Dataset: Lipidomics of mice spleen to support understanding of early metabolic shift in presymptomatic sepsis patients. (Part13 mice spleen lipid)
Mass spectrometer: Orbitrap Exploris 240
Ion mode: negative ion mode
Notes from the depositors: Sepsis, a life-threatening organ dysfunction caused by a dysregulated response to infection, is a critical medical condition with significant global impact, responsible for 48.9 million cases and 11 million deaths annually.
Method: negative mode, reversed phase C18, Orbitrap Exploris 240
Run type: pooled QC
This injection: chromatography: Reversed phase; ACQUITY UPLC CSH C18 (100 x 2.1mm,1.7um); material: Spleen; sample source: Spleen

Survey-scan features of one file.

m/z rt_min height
452.071 1.06 8.5e5
393.070 1.06 8.2e5
345.032 1.06 7.9e5
439.077 1.06 7.5e5
849.121 1.06 5.4e5
673.097 1.06 5.2e5
907.091 1.06 5.1e5
375.024 1.06 4.6e5
203.074 1.06 4.2e5
876.080 1.06 3.9e5
343.228 1.06 3.7e5
908.082 1.06 3.6e5
445.084 1.06 3.1e5
801.138 1.07 1.6e6
357.014 1.07 3.4e5
487.021 1.07 3.0e5
536.946 1.07 2.6e5
532.989 1.07 2.6e5
519.099 1.07 2.5e5
845.165 1.09 1.5e6
552.273 1.09 1.1e6
582.002 1.09 9.0e5
571.973 1.09 8.6e5
470.020 1.09 6.8e5
614.346 1.09 4.0e5
826.118 1.09 3.6e5
632.318 1.09 3.2e5
694.288 1.09 2.8e5
546.978 1.09 2.5e5
553.049 1.10 9.8e5
864.090 1.10 9.5e5
339.200 1.10 6.8e5
814.060 1.10 5.7e5
475.071 1.10 4.4e5
530.024 1.10 4.3e5
519.078 1.10 3.7e5
516.024 1.10 3.5e5
630.235 1.10 2.8e5
560.982 1.10 2.5e5
419.050 1.11 2.5e6
319.228 1.11 1.4e6
573.971 1.11 6.0e5
519.995 1.11 5.2e5
547.073 1.11 5.2e5
535.019 1.12 1.8e6
832.112 1.12 5.3e5
860.066 1.12 4.8e5
544.998 1.12 4.2e5
534.968 1.12 4.0e5
572.974 1.12 3.9e5
497.910 1.12 3.6e5
850.038 1.12 3.5e5
476.278 1.13 7.3e5
515.958 1.13 6.5e5
526.294 1.13 5.5e5
571.054 1.13 2.8e5
533.059 1.14 2.4e6
528.273 1.14 2.1e6
551.983 1.14 1.5e6
562.012 1.14 1.0e6
355.028 1.15 2.7e5
221.025 1.16 3.0e5
609.038 1.17 2.4e6
617.934 1.17 4.6e5
581.044 1.17 3.1e5
627.963 1.17 2.7e5
590.346 1.18 5.4e5
551.051 1.19 4.9e5
554.289 1.19 2.6e5
581.958 1.21 5.6e5
591.986 1.21 3.3e5
297.047 1.22 1.4e6
298.047 1.22 3.2e5
607.077 1.23 1.3e6
593.026 1.23 2.7e5
626.002 1.24 8.5e5
636.031 1.24 6.4e5
507.975 1.26 1.4e6
497.946 1.26 5.8e5
283.031 1.26 5.4e5
341.049 1.26 2.7e5
563.033 1.27 1.3e6
210.950 1.27 8.2e5
518.004 1.27 5.3e5
571.929 1.27 4.2e5
206.973 1.29 2.5e6
256.955 1.29 7.2e5
219.845 1.29 5.0e5
473.282 1.31 7.4e5
221.842 1.31 3.2e5
547.093 1.31 2.6e5
616.362 1.32 4.0e5
493.242 1.32 2.8e5
566.346 1.34 1.8e6
610.966 1.34 3.3e5
562.012 1.35 2.5e6
980.108 1.35 2.4e6
580.064 1.35 1.5e6
581.062 1.35 1.0e6
597.988 1.35 9.3e5
